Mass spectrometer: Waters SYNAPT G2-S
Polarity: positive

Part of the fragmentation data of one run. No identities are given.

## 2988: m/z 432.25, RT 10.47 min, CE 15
86.10 <8.5>; 93.07 <10.0>; 112.08 <8.8>; 119.09 <11.2>; 137.07 <19.0>; 137.10 <10.7>; 156.95 <12.9>; 165.09 <14.5>; 178.69 <8.1>; 191.11 <11.0>; 212.09 <10.5>; 222.15 <54.0>; 223.15 <12.0>; 236.15 <8.3>; 249.16 <11.5>; 263.24 <18.8>; 286.11 <8.5>; 387.19 <49.3>; 388.13 <9.0>; 388.18 <100.0>; 388.20 <23.7>; 389.17 <49.7>; 389.19 <17.2>; 389.21 <11.2>; 415.61 <12.0>; 420.79 <8.3>; 432.20 <34.2>; 432.25 <73.7>

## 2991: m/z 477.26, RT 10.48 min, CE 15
83.14 <7.3>; 83.73 <7.1>; 91.35 <4.7>; 107.08 <7.9>; 113.12 <8.7>; 140.04 <5.6>; 163.11 <11.3>; 172.83 <5.8>; 190.12 <4.6>; 205.03 <5.1>; 212.07 <4.7>; 264.59 <5.2>; 269.09 <4.8>; 294.17 <18.1>; 313.26 <5.2>; 344.39 <7.5>; 386.20 <4.6>; 406.47 <6.0>; 414.20 <8.2>; 418.19 <27.6>; 426.35 <4.9>; 432.21 <39.9>; 433.21 <10.4>; 440.40 <6.0>; 444.01 <7.5>; 452.72 <4.6>; 464.45 <4.8>; 477.26 <100.0>

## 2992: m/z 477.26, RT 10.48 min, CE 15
121.10 <5.0>; 135.12 <6.3>; 163.11 <4.6>; 163.13 <3.6>; 191.84 <5.3>; 218.12 <4.9>; 248.16 <10.3>; 269.08 <6.5>; 276.16 <6.0>; 286.84 <4.1>; 294.17 <4.9>; 310.17 <13.2>; 312.19 <5.0>; 313.19 <3.7>; 386.20 <4.0>; 386.21 <3.9>; 387.21 <6.2>; 405.89 <3.6>; 414.19 <12.9>; 418.19 <6.3>; 418.20 <6.8>; 419.19 <9.9>; 419.33 <3.9>; 432.20 <14.3>; 432.21 <24.5>; 433.07 <4.8>; 433.21 <6.7>; 477.27 <100.0>

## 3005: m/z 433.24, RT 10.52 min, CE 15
91.70 <9.7>; 103.13 <14.0>; 109.10 <11.8>; 137.10 <10.8>; 142.50 <10.1>; 165.04 <10.1>; 165.10 <9.2>; 209.73 <9.9>; 222.15 <47.7>; 229.84 <14.2>; 245.59 <10.9>; 249.16 <10.1>; 250.16 <11.3>; 262.94 <10.4>; 266.84 <19.8>; 269.15 <9.4>; 303.58 <20.8>; 323.12 <10.9>; 350.98 <10.6>; 372.24 <16.9>; 387.20 <59.9>; 388.18 <57.9>; 388.20 <40.7>; 389.18 <55.1>; 389.19 <18.7>; 391.19 <12.8>; 433.24 <100.0>; 433.25 <43.7>

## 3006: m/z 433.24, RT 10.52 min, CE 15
81.46 <8.1>; 95.09 <8.3>; 103.12 <8.4>; 105.67 <14.8>; 112.08 <12.5>; 134.10 <12.8>; 141.05 <15.3>; 165.09 <58.1>; 166.92 <9.4>; 180.86 <8.6>; 200.93 <11.3>; 217.97 <13.5>; 249.16 <13.5>; 261.73 <11.1>; 267.17 <9.6>; 329.45 <11.1>; 371.17 <11.1>; 373.18 <12.1>; 373.18 <9.2>; 387.19 <63.3>; 388.18 <60.7>; 388.19 <20.0>; 388.68 <10.6>; 389.18 <33.7>; 389.20 <14.2>; 390.18 <13.0>; 390.20 <10.1>; 433.24 <100.0>

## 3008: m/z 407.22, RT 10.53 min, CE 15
97.07 <23.0>; 112.08 <8.6>; 113.14 <8.6>; 126.09 <9.2>; 128.35 <7.9>; 138.40 <8.5>; 139.08 <12.0>; 167.07 <8.3>; 168.10 <12.8>; 169.90 <7.3>; 173.65 <9.4>; 175.22 <17.1>; 178.12 <9.0>; 187.25 <10.0>; 196.14 <20.0>; 199.07 <13.8>; 224.13 <67.7>; 242.78 <8.1>; 269.19 <10.9>; 272.96 <9.6>; 337.78 <12.4>; 362.16 <94.5>; 363.17 <8.6>; 364.16 <10.2>; 390.68 <7.9>; 396.13 <10.6>; 407.03 <12.8>; 407.22 <100.0>

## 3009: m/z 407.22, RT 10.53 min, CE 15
97.06 <8.9>; 100.08 <7.8>; 100.16 <10.3>; 104.30 <8.1>; 112.08 <21.5>; 121.07 <13.4>; 122.56 <9.2>; 139.08 <10.3>; 167.07 <12.0>; 167.07 <8.6>; 168.10 <9.2>; 175.04 <15.6>; 178.13 <9.5>; 196.13 <13.4>; 199.04 <13.9>; 222.77 <16.4>; 224.13 <47.9>; 265.35 <11.4>; 269.18 <18.1>; 336.67 <10.9>; 346.17 <8.9>; 361.63 <11.2>; 362.16 <20.0>; 362.16 <57.5>; 364.21 <7.8>; 387.63 <9.2>; 395.26 <17.8>; 407.22 <100.0>

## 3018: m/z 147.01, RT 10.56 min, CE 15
53.65 <32.1>; 55.09 <49.4>; 57.43 <100.0>; 60.98 <35.8>; 62.72 <36.8>; 71.60 <30.9>; 72.29 <44.5>; 73.39 <30.7>; 74.88 <25.9>; 75.85 <37.0>; 78.91 <34.1>; 81.03 <27.2>; 81.99 <30.9>; 90.62 <74.1>; 96.65 <37.0>; 105.12 <28.4>; 106.03 <34.6>; 112.33 <32.1>; 120.67 <31.9>; 127.39 <35.8>; 131.04 <18.5>; 133.19 <24.6>; 141.23 <40.7>; 141.60 <51.9>; 142.03 <53.1>

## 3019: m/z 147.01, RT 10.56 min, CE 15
61.64 <41.5>; 74.45 <39.6>; 78.55 <100.0>; 116.00 <28.3>; 123.94 <90.5>

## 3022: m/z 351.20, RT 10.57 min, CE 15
63.07 <11.5>; 76.29 <8.7>; 76.36 <8.5>; 84.05 <6.7>; 95.26 <8.5>; 104.81 <7.1>; 104.90 <6.3>; 117.03 <13.1>; 121.81 <7.1>; 123.31 <11.7>; 139.85 <8.3>; 140.10 <7.1>; 141.07 <6.7>; 161.26 <6.5>; 168.10 <50.5>; 169.10 <9.1>; 176.36 <9.1>; 179.31 <7.9>; 189.85 <6.6>; 200.19 <8.9>; 216.34 <6.3>; 222.61 <8.7>; 306.14 <100.0>; 307.14 <7.5>; 307.14 <12.0>; 323.83 <8.9>; 334.99 <6.3>; 351.20 <64.4>

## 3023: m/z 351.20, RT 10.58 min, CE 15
69.03 <9.0>; 78.98 <15.3>; 82.07 <17.6>; 101.06 <31.2>; 112.08 <47.4>; 113.11 <12.7>; 125.11 <7.8>; 144.08 <10.4>; 161.03 <10.4>; 168.10 <100.0>; 169.11 <29.2>; 175.10 <8.4>; 186.11 <13.6>; 203.13 <7.8>; 218.37 <6.6>; 219.48 <8.1>; 224.88 <6.6>; 228.68 <7.5>; 286.22 <19.1>; 286.49 <10.7>; 289.13 <8.7>; 306.13 <19.5>; 306.13 <52.4>; 306.14 <26.9>; 307.14 <42.5>; 311.06 <6.9>; 349.39 <14.1>; 351.20 <45.6>

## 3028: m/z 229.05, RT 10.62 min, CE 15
51.41 <58.9>; 57.68 <42.6>; 58.18 <47.6>; 65.28 <37.5>; 74.20 <57.1>; 86.13 <57.1>; 97.73 <46.4>; 112.47 <37.5>; 118.45 <33.9>; 118.62 <78.6>; 121.40 <55.4>; 124.95 <67.9>; 125.66 <64.3>; 130.71 <55.4>; 134.08 <100.0>; 138.05 <41.1>; 149.85 <41.1>; 160.97 <51.8>; 162.89 <94.6>; 166.20 <35.7>; 168.08 <58.9>; 168.13 <37.5>; 169.55 <39.3>; 172.42 <75.0>; 186.39 <35.7>; 220.75 <73.2>; 223.05 <94.6>; 223.27 <42.8>

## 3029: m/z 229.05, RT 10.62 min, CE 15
82.20 <40.0>; 98.98 <35.0>; 165.14 <67.5>; 166.13 <100.0>; 194.98 <80.0>; 210.88 <47.5>

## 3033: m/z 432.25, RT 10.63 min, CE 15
65.76 <8.4>; 79.99 <8.4>; 86.10 <14.3>; 95.99 <15.4>; 103.12 <27.7>; 104.12 <8.8>; 123.04 <12.1>; 129.95 <8.6>; 136.12 <19.9>; 137.07 <18.9>; 138.09 <8.8>; 192.95 <8.8>; 194.12 <10.9>; 222.15 <42.6>; 226.01 <16.9>; 249.16 <23.8>; 267.17 <8.4>; 281.09 <12.7>; 335.30 <9.0>; 387.19 <24.6>; 387.20 <43.0>; 388.18 <76.6>; 388.19 <15.1>; 389.17 <14.2>; 389.18 <13.0>; 424.81 <11.7>; 426.21 <11.1>; 432.25 <100.0>

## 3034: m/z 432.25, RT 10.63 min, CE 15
86.10 <30.2>; 98.06 <13.2>; 103.12 <17.5>; 138.07 <11.5>; 138.09 <17.2>; 138.10 <16.8>; 164.11 <19.6>; 165.09 <13.2>; 166.09 <11.0>; 192.10 <10.5>; 193.13 <14.1>; 206.12 <21.1>; 222.15 <36.8>; 242.08 <12.2>; 249.16 <21.1>; 267.17 <14.8>; 272.06 <12.2>; 387.19 <75.4>; 388.18 <70.9>; 388.20 <15.2>; 388.36 <11.5>; 389.17 <29.4>; 389.19 <20.7>; 403.74 <9.8>; 407.22 <12.7>; 432.20 <9.9>; 432.21 <16.1>; 432.25 <100.0>

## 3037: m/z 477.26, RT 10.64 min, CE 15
56.96 <6.9>; 96.12 <7.5>; 111.33 <9.6>; 112.18 <7.2>; 124.62 <6.5>; 133.85 <6.5>; 138.09 <7.6>; 163.11 <19.1>; 164.43 <8.2>; 188.38 <6.4>; 191.11 <10.0>; 230.15 <9.3>; 293.18 <7.3>; 294.17 <21.1>; 303.99 <6.1>; 304.81 <7.1>; 336.23 <6.4>; 400.18 <9.9>; 414.19 <14.3>; 417.04 <8.0>; 418.19 <8.0>; 432.20 <36.6>; 432.21 <27.5>; 433.10 <6.4>; 433.21 <26.8>; 434.19 <10.0>; 448.92 <6.2>; 477.26 <100.0>

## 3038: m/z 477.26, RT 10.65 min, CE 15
95.05 <4.9>; 105.07 <5.1>; 124.07 <5.1>; 132.05 <7.9>; 163.11 <10.9>; 166.26 <8.2>; 190.12 <10.9>; 196.44 <5.5>; 230.15 <7.0>; 232.40 <5.7>; 266.18 <4.6>; 276.16 <24.1>; 294.17 <46.4>; 314.06 <7.5>; 331.73 <6.4>; 336.18 <4.8>; 367.75 <5.5>; 368.76 <8.6>; 402.62 <6.8>; 406.35 <5.0>; 413.23 <6.1>; 414.20 <5.9>; 418.20 <10.2>; 419.19 <9.1>; 432.20 <51.2>; 433.20 <20.0>; 434.20 <20.0>; 477.27 <100.0>

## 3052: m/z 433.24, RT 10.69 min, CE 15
76.63 <9.6>; 83.34 <13.0>; 86.10 <9.3>; 90.31 <10.5>; 109.04 <9.1>; 120.72 <13.5>; 137.07 <11.3>; 137.10 <12.6>; 141.15 <10.0>; 165.09 <21.7>; 181.08 <11.4>; 222.15 <28.7>; 244.98 <13.8>; 304.68 <14.5>; 347.10 <17.5>; 361.25 <28.4>; 373.18 <18.7>; 387.20 <41.7>; 388.16 <11.1>; 388.18 <56.6>; 388.19 <40.9>; 389.16 <14.4>; 389.18 <93.8>; 417.68 <10.0>; 429.47 <14.9>; 433.24 <100.0>; 433.25 <17.9>; 433.26 <10.8>

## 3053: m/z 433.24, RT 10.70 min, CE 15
86.10 <11.5>; 88.42 <7.5>; 103.13 <14.1>; 109.04 <8.3>; 109.72 <7.9>; 112.08 <8.9>; 123.04 <7.9>; 195.16 <8.3>; 212.10 <10.2>; 222.15 <33.4>; 222.88 <10.0>; 235.15 <13.6>; 256.08 <8.1>; 264.60 <8.5>; 268.16 <10.0>; 329.02 <8.3>; 373.17 <10.6>; 387.20 <12.9>; 388.17 <13.8>; 388.18 <47.5>; 388.20 <33.7>; 389.18 <44.9>; 390.18 <10.0>; 404.48 <11.3>; 405.55 <8.3>; 433.24 <100.0>; 433.26 <18.8>; 433.33 <10.4>

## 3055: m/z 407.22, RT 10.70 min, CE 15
52.87 <14.3>; 97.07 <18.3>; 98.47 <22.9>; 121.06 <14.0>; 123.08 <23.9>; 142.93 <20.6>; 179.04 <13.3>; 196.10 <15.3>; 213.00 <29.2>; 224.13 <29.1>; 224.85 <14.0>; 225.13 <22.3>; 231.81 <13.6>; 235.66 <19.6>; 242.14 <14.0>; 247.66 <17.6>; 275.07 <13.0>; 318.50 <17.6>; 344.15 <16.0>; 344.15 <19.0>; 355.74 <18.0>; 362.16 <100.0>; 363.17 <15.6>; 364.17 <28.9>; 366.99 <21.6>; 372.31 <19.0>; 406.98 <15.0>; 407.22 <96.6>

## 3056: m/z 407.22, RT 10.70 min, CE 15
77.04 <10.1>; 116.96 <15.6>; 148.36 <11.9>; 149.06 <10.4>; 150.47 <9.0>; 154.12 <33.3>; 178.12 <16.4>; 184.20 <8.1>; 196.14 <18.6>; 201.88 <8.4>; 217.05 <12.5>; 224.13 <55.8>; 224.14 <9.2>; 225.13 <18.8>; 226.15 <9.6>; 256.32 <11.9>; 268.01 <13.0>; 269.18 <14.5>; 270.19 <26.1>; 296.02 <8.4>; 309.16 <19.4>; 320.15 <8.7>; 320.15 <9.0>; 357.21 <7.8>; 362.16 <100.0>; 363.17 <13.8>; 407.21 <27.8>; 407.22 <54.4>

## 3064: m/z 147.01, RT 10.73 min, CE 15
54.16 <37.5>; 54.99 <51.0>; 55.08 <25.0>; 60.24 <67.9>; 62.21 <28.6>; 70.98 <75.0>; 72.86 <42.7>; 75.55 <32.2>; 75.62 <100.0>; 79.02 <26.8>; 82.13 <37.2>; 84.34 <28.6>; 91.96 <28.3>; 96.94 <33.9>; 103.72 <33.9>; 104.33 <80.4>; 105.04 <49.5>; 108.08 <50.0>; 117.11 <51.7>; 119.29 <35.6>; 124.47 <30.4>; 131.32 <66.1>; 131.44 <38.6>; 142.38 <35.7>

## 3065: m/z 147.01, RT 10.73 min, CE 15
60.28 <46.9>; 70.44 <27.2>; 83.38 <100.0>; 133.02 <51.6>; 140.83 <23.4>

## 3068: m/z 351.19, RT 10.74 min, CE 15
52.11 <8.3>; 78.98 <7.6>; 78.99 <11.7>; 79.74 <9.4>; 82.32 <11.7>; 84.90 <9.1>; 99.91 <8.9>; 112.08 <17.9>; 115.40 <10.2>; 122.24 <15.5>; 125.35 <7.4>; 140.07 <16.0>; 168.10 <28.7>; 178.33 <8.9>; 186.11 <21.3>; 187.11 <8.7>; 231.64 <12.3>; 242.41 <8.1>; 245.24 <9.4>; 275.57 <7.9>; 277.90 <10.9>; 281.81 <13.2>; 306.14 <72.7>; 306.15 <9.8>; 308.13 <15.4>; 310.15 <10.6>; 328.24 <9.6>; 351.19 <100.0>

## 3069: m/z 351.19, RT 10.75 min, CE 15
53.74 <4.1>; 66.46 <5.0>; 66.84 <3.2>; 79.98 <8.3>; 84.08 <11.6>; 86.10 <3.4>; 112.08 <18.3>; 113.08 <9.6>; 140.11 <5.8>; 140.32 <5.3>; 140.50 <10.8>; 168.10 <35.8>; 169.11 <4.7>; 172.94 <3.5>; 186.11 <3.2>; 186.12 <4.0>; 187.27 <3.2>; 214.07 <3.5>; 229.75 <3.5>; 260.13 <4.6>; 306.14 <100.0>; 307.14 <8.6>; 313.11 <5.7>; 333.93 <4.0>; 335.63 <4.1>; 351.19 <37.5>; 351.20 <18.4>; 351.30 <6.3>

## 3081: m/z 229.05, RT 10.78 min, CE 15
52.20 <32.8>; 53.99 <29.9>; 59.45 <38.7>; 66.09 <55.2>; 67.91 <41.8>; 69.59 <43.3>; 79.73 <38.8>; 82.54 <46.0>; 85.94 <29.9>; 89.55 <59.7>; 90.27 <58.2>; 94.33 <61.2>; 105.75 <49.2>; 107.16 <34.3>; 117.07 <28.4>; 117.54 <61.2>; 130.24 <41.8>; 131.76 <28.4>; 134.10 <28.4>; 144.99 <26.9>; 145.29 <74.6>; 150.05 <35.6>; 150.09 <55.2>; 158.86 <26.5>; 161.19 <100.0>; 207.66 <44.8>; 210.54 <43.3>; 211.93 <29.9>

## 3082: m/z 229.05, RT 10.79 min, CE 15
58.60 <55.9>; 59.36 <27.1>; 68.27 <52.5>; 132.85 <42.4>; 174.13 <33.8>; 186.79 <32.2>; 223.14 <100.0>; 229.01 <23.7>; 229.06 <30.5>

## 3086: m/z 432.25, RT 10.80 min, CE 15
58.07 <9.5>; 67.38 <10.3>; 77.07 <7.5>; 78.06 <11.3>; 85.25 <9.4>; 86.91 <8.4>; 100.19 <9.1>; 112.08 <12.2>; 124.73 <17.0>; 165.09 <16.7>; 165.11 <9.2>; 166.08 <8.3>; 185.67 <8.1>; 222.15 <31.2>; 249.16 <9.8>; 249.17 <7.7>; 264.94 <13.5>; 268.17 <8.3>; 279.11 <9.2>; 373.19 <8.1>; 387.20 <79.0>; 388.18 <18.1>; 388.19 <22.2>; 389.18 <16.7>; 390.18 <9.4>; 394.31 <15.4>; 432.21 <12.5>; 432.25 <100.0>

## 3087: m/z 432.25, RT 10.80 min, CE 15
78.98 <10.7>; 86.10 <12.0>; 97.10 <9.1>; 107.09 <6.9>; 123.05 <10.4>; 131.08 <6.3>; 136.11 <8.1>; 138.09 <10.0>; 164.11 <13.5>; 165.09 <17.4>; 184.18 <6.8>; 193.14 <6.8>; 194.12 <10.4>; 221.13 <13.4>; 222.15 <45.3>; 224.16 <8.7>; 249.16 <21.5>; 252.16 <8.6>; 294.17 <10.9>; 298.76 <8.3>; 387.20 <100.0>; 388.18 <18.1>; 388.19 <19.8>; 388.20 <25.3>; 389.17 <27.6>; 400.43 <6.9>; 432.25 <46.9>; 432.26 <16.8>

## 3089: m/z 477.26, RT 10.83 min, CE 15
51.89 <3.7>; 59.54 <3.7>; 86.10 <3.7>; 87.41 <3.4>; 94.06 <3.0>; 98.46 <3.3>; 121.07 <3.0>; 135.12 <5.5>; 145.10 <4.6>; 151.95 <5.3>; 163.11 <4.2>; 266.18 <5.7>; 276.17 <3.7>; 278.44 <5.6>; 294.17 <17.4>; 326.51 <3.2>; 378.17 <3.2>; 384.08 <3.3>; 393.90 <3.3>; 404.47 <3.3>; 432.20 <45.7>; 432.97 <3.1>; 433.21 <13.6>; 433.23 <3.4>; 434.21 <3.3>; 457.93 <3.3>; 477.26 <100.0>; 477.29 <6.7>

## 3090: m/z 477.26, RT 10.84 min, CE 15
77.04 <6.2>; 93.07 <4.8>; 112.08 <3.7>; 116.93 <4.1>; 123.12 <6.3>; 146.10 <7.3>; 163.11 <4.0>; 163.12 <5.1>; 176.11 <4.1>; 186.52 <4.6>; 191.12 <8.1>; 203.57 <3.9>; 219.10 <3.5>; 230.15 <4.9>; 238.30 <3.3>; 276.89 <4.1>; 280.16 <6.8>; 294.17 <15.8>; 295.17 <4.2>; 306.96 <10.2>; 313.55 <3.5>; 414.19 <5.3>; 418.19 <12.1>; 419.21 <5.1>; 432.20 <7.1>; 432.21 <22.4>; 433.21 <35.3>; 477.26 <100.0>

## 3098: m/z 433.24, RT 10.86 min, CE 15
57.28 <13.3>; 72.74 <12.9>; 103.12 <18.9>; 137.10 <24.2>; 164.11 <10.8>; 166.09 <13.3>; 184.35 <9.5>; 193.07 <9.5>; 194.12 <11.4>; 221.41 <9.7>; 222.15 <27.0>; 222.15 <23.6>; 224.57 <15.2>; 243.08 <9.5>; 249.16 <35.5>; 268.16 <17.8>; 271.24 <15.4>; 295.89 <13.1>; 317.19 <13.9>; 317.76 <13.7>; 373.17 <9.3>; 387.20 <42.5>; 388.18 <47.7>; 389.18 <18.1>; 390.18 <9.7>; 433.22 <15.0>; 433.24 <100.0>; 433.26 <9.4>

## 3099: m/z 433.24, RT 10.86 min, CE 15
58.07 <11.3>; 89.09 <15.1>; 103.12 <13.9>; 112.08 <11.3>; 165.09 <47.1>; 166.09 <24.8>; 222.15 <13.1>; 222.15 <54.1>; 223.15 <15.4>; 224.17 <12.0>; 249.16 <18.9>; 250.15 <11.6>; 268.16 <16.0>; 269.15 <13.5>; 313.12 <14.7>; 319.50 <18.8>; 354.51 <11.9>; 387.19 <65.7>; 387.20 <18.1>; 388.16 <22.6>; 388.18 <80.6>; 388.21 <13.7>; 389.18 <52.4>; 390.18 <23.1>; 390.20 <25.3>; 433.24 <59.1>; 433.25 <100.0>; 433.26 <43.1>

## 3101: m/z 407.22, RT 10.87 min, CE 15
56.44 <17.3>; 76.87 <12.7>; 85.93 <12.1>; 97.06 <14.7>; 103.99 <13.9>; 132.74 <10.7>; 139.08 <18.8>; 141.64 <12.4>; 142.08 <11.8>; 154.12 <13.6>; 167.07 <10.7>; 196.13 <20.9>; 201.71 <15.3>; 206.57 <10.7>; 217.06 <17.0>; 224.13 <46.2>; 238.29 <12.7>; 283.06 <15.6>; 302.78 <13.9>; 316.66 <14.2>; 361.87 <14.2>; 362.16 <100.0>; 363.16 <18.9>; 363.17 <18.1>; 364.17 <14.1>; 394.38 <33.2>; 398.35 <14.2>; 407.22 <67.2>

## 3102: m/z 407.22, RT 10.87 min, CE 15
86.10 <2.5>; 112.02 <5.4>; 112.08 <3.2>; 121.07 <6.4>; 128.11 <2.4>; 155.02 <2.8>; 166.44 <3.7>; 196.13 <4.8>; 196.14 <5.6>; 206.11 <3.3>; 224.13 <16.3>; 224.14 <4.3>; 225.13 <6.0>; 258.83 <4.6>; 268.10 <4.7>; 320.15 <6.5>; 344.15 <2.5>; 346.18 <3.1>; 362.16 <33.1>; 363.14 <2.3>; 363.15 <7.8>; 364.17 <2.5>; 364.72 <5.5>; 364.78 <7.1>; 373.04 <3.2>; 376.58 <4.7>; 389.72 <2.3>; 407.22 <100.0>

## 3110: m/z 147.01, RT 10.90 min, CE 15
56.51 <80.0>; 59.71 <55.6>; 62.41 <44.5>; 62.95 <37.8>; 64.79 <42.2>; 64.83 <100.0>; 64.94 <62.2>; 67.64 <77.8>; 68.13 <57.8>; 75.07 <42.2>; 76.06 <42.2>; 78.91 <89.6>; 84.90 <33.3>; 95.23 <64.5>; 109.09 <35.6>; 112.45 <82.2>; 116.23 <48.9>; 116.51 <55.2>; 121.36 <95.6>; 123.73 <53.3>; 124.40 <86.7>; 127.54 <66.7>

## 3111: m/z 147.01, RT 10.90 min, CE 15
73.53 <62.7>; 94.73 <93.0>; 107.67 <100.0>; 135.85 <46.5>

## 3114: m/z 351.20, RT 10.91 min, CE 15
51.89 <19.8>; 57.39 <19.2>; 62.68 <34.1>; 75.57 <33.5>; 76.82 <18.7>; 78.98 <21.4>; 84.08 <19.2>; 84.10 <19.8>; 112.08 <33.0>; 148.91 <18.6>; 161.02 <25.8>; 161.03 <20.8>; 168.10 <100.0>; 189.30 <19.8>; 192.23 <35.2>; 198.46 <19.8>; 256.98 <29.1>; 266.61 <28.0>; 271.30 <28.0>; 278.95 <23.1>; 288.92 <22.0>; 305.66 <29.7>; 306.13 <86.7>; 306.14 <63.9>; 313.12 <43.9>; 321.83 <41.2>; 322.80 <24.2>; 351.19 <79.1>

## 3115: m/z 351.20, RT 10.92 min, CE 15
51.48 <13.3>; 112.08 <22.4>; 113.08 <7.9>; 120.68 <9.1>; 121.03 <7.1>; 140.07 <12.2>; 140.11 <6.1>; 146.91 <5.1>; 147.01 <5.6>; 161.35 <6.6>; 163.02 <9.2>; 163.25 <6.1>; 168.10 <7.6>; 168.10 <26.0>; 178.09 <5.4>; 179.04 <7.4>; 183.67 <5.9>; 185.06 <4.8>; 186.11 <18.4>; 194.08 <8.7>; 198.74 <5.6>; 238.57 <6.6>; 273.35 <5.1>; 288.64 <10.2>; 306.14 <56.2>; 307.14 <5.3>; 345.24 <7.4>; 351.19 <100.0>

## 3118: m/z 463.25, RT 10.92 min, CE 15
67.66 <11.5>; 89.20 <10.5>; 97.14 <12.0>; 148.90 <10.0>; 153.46 <14.1>; 159.02 <9.5>; 164.94 <11.0>; 166.65 <14.3>; 196.19 <9.5>; 198.07 <9.5>; 204.58 <12.8>; 206.46 <9.5>; 256.47 <10.2>; 270.22 <11.3>; 280.16 <17.7>; 282.11 <9.5>; 346.64 <11.3>; 351.78 <18.9>; 356.45 <12.8>; 391.25 <16.9>; 403.13 <10.5>; 412.62 <10.5>; 418.19 <70.1>; 419.19 <16.7>; 442.10 <14.6>; 452.11 <14.1>; 463.25 <100.0>; 463.26 <22.7>

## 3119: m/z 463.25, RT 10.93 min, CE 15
86.57 <5.3>; 96.05 <5.3>; 128.57 <6.8>; 130.71 <8.4>; 153.12 <9.7>; 164.11 <11.2>; 177.09 <11.9>; 178.12 <9.7>; 180.22 <5.1>; 195.11 <14.5>; 198.70 <7.4>; 215.58 <15.5>; 277.34 <5.3>; 280.15 <19.1>; 300.55 <6.4>; 325.23 <5.3>; 354.18 <8.9>; 371.09 <6.1>; 374.20 <5.8>; 402.18 <9.1>; 418.19 <17.3>; 418.94 <11.4>; 418.95 <5.6>; 419.18 <6.6>; 430.58 <12.7>; 445.24 <9.1>; 452.18 <6.1>; 463.25 <100.0>

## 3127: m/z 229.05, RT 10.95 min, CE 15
53.03 <52.2>; 62.27 <64.2>; 72.73 <35.8>; 77.44 <34.3>; 78.40 <56.7>; 88.98 <46.3>; 100.60 <59.7>; 102.72 <50.7>; 110.42 <38.8>; 112.95 <59.7>; 121.76 <37.3>; 122.85 <49.0>; 124.12 <52.2>; 129.98 <80.6>; 135.60 <89.6>; 140.10 <44.8>; 140.89 <100.0>; 154.09 <43.3>; 161.78 <38.8>; 168.41 <43.3>; 171.32 <47.8>; 182.34 <46.3>; 191.60 <50.7>; 192.80 <55.2>; 205.10 <56.7>; 213.35 <43.3>; 220.80 <37.3>; 226.99 <64.2>

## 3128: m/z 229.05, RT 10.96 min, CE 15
106.29 <55.6>; 115.30 <66.7>; 132.08 <88.9>; 134.06 <100.0>; 180.11 <70.4>; 187.95 <59.3>; 197.20 <74.1>; 228.99 <55.6>

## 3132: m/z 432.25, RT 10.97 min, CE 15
50.61 <6.2>; 60.11 <10.3>; 86.10 <12.5>; 91.26 <6.3>; 103.55 <9.1>; 109.04 <8.9>; 121.20 <6.5>; 128.08 <9.1>; 136.11 <9.5>; 137.07 <8.7>; 163.13 <9.1>; 164.11 <9.9>; 165.09 <12.2>; 176.59 <10.3>; 193.14 <7.5>; 221.17 <8.4>; 222.15 <24.9>; 242.09 <12.0>; 261.42 <6.2>; 278.96 <14.7>; 312.18 <7.3>; 373.18 <7.2>; 387.19 <32.0>; 387.20 <13.1>; 388.19 <12.6>; 389.18 <39.5>; 389.20 <9.7>; 432.25 <100.0>

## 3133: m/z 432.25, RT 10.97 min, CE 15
86.10 <7.9>; 96.06 <21.2>; 98.11 <9.7>; 103.12 <14.1>; 109.04 <7.7>; 119.09 <10.1>; 123.12 <11.9>; 136.11 <17.2>; 137.07 <18.8>; 164.11 <10.8>; 165.09 <18.1>; 166.12 <10.4>; 193.13 <10.1>; 194.14 <11.0>; 212.09 <11.1>; 222.15 <31.7>; 234.11 <11.0>; 247.17 <7.5>; 249.16 <26.1>; 250.17 <13.2>; 267.17 <19.4>; 387.20 <100.0>; 388.18 <50.5>; 388.20 <24.4>; 389.18 <12.3>; 389.18 <21.0>; 413.43 <9.9>; 432.25 <82.6>

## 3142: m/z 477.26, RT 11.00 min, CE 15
56.64 <2.6>; 63.07 <4.7>; 68.29 <3.8>; 122.07 <2.8>; 163.12 <5.5>; 202.12 <4.0>; 218.16 <3.0>; 221.53 <2.7>; 222.05 <2.6>; 222.29 <3.3>; 235.85 <3.3>; 272.60 <3.0>; 276.16 <2.7>; 291.13 <3.0>; 292.80 <3.0>; 294.17 <17.8>; 295.18 <3.8>; 295.19 <2.6>; 312.18 <2.7>; 313.18 <2.9>; 339.23 <7.4>; 360.33 <2.7>; 418.19 <9.9>; 432.20 <35.1>; 433.21 <3.2>; 435.51 <3.7>; 455.49 <3.4>; 477.26 <100.0>

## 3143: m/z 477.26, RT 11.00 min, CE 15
77.04 <6.1>; 105.07 <4.8>; 107.09 <11.0>; 114.57 <4.9>; 119.08 <5.6>; 151.13 <4.6>; 190.20 <4.9>; 200.11 <5.0>; 206.15 <5.9>; 248.13 <6.7>; 248.17 <6.5>; 266.17 <14.0>; 276.16 <7.0>; 294.17 <16.0>; 294.17 <16.5>; 308.25 <7.0>; 340.29 <5.0>; 386.21 <7.2>; 390.16 <5.0>; 414.20 <9.1>; 418.19 <21.1>; 432.21 <79.8>; 433.20 <16.3>; 433.21 <4.9>; 434.20 <5.5>; 434.21 <6.6>; 435.20 <5.2>; 477.26 <100.0>

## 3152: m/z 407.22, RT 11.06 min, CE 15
58.63 <16.1>; 95.09 <18.0>; 97.07 <15.8>; 112.07 <12.3>; 113.08 <19.7>; 141.49 <12.9>; 144.12 <12.6>; 153.12 <15.8>; 178.12 <12.3>; 178.98 <29.0>; 180.25 <14.5>; 188.24 <12.3>; 206.12 <20.6>; 224.13 <22.6>; 307.94 <18.7>; 322.35 <20.0>; 344.15 <13.9>; 346.76 <14.2>; 352.52 <13.5>; 354.10 <13.2>; 362.16 <72.9>; 362.17 <33.1>; 363.16 <31.6>; 364.22 <13.9>; 374.09 <11.9>; 389.99 <17.7>; 407.22 <100.0>; 407.24 <13.9>

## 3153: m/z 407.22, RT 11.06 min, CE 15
79.05 <10.9>; 97.06 <25.6>; 112.08 <11.2>; 132.31 <22.0>; 139.07 <11.2>; 140.66 <7.8>; 142.81 <12.1>; 155.13 <8.7>; 166.09 <11.5>; 167.07 <25.6>; 178.09 <10.3>; 178.12 <18.7>; 196.13 <7.8>; 197.14 <9.6>; 206.11 <9.5>; 206.12 <11.7>; 208.94 <12.7>; 224.13 <48.9>; 247.16 <8.7>; 262.88 <9.6>; 269.19 <8.4>; 320.15 <8.1>; 330.17 <10.6>; 362.16 <100.0>; 362.33 <8.1>; 363.16 <10.3>; 364.17 <9.0>; 407.22 <47.5>

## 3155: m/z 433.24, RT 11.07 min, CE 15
60.80 <8.6>; 64.26 <9.6>; 86.10 <11.4>; 94.21 <10.8>; 103.12 <15.6>; 136.11 <11.4>; 152.10 <9.4>; 165.09 <20.4>; 166.12 <9.6>; 182.12 <10.4>; 202.00 <8.8>; 211.72 <11.8>; 222.14 <17.9>; 222.15 <20.7>; 223.15 <9.8>; 249.16 <18.6>; 259.45 <8.6>; 331.86 <8.8>; 387.19 <11.1>; 387.20 <22.0>; 388.18 <26.2>; 388.20 <34.8>; 389.18 <17.2>; 389.20 <25.2>; 393.34 <13.1>; 401.75 <15.1>; 433.24 <100.0>; 433.26 <26.5>

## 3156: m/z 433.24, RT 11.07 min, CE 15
112.08 <8.8>; 122.71 <11.1>; 137.07 <6.7>; 164.11 <14.2>; 165.09 <18.6>; 166.48 <7.1>; 183.13 <7.1>; 194.12 <11.3>; 194.13 <8.1>; 222.15 <17.9>; 222.15 <39.8>; 249.16 <8.6>; 249.71 <7.7>; 263.93 <8.8>; 289.09 <11.1>; 332.54 <13.4>; 357.61 <10.2>; 387.19 <25.4>; 387.20 <77.7>; 388.18 <55.2>; 388.19 <18.8>; 388.20 <21.6>; 389.17 <18.6>; 390.17 <10.3>; 410.20 <11.5>; 413.49 <8.1>; 433.23 <100.0>; 433.25 <37.1>
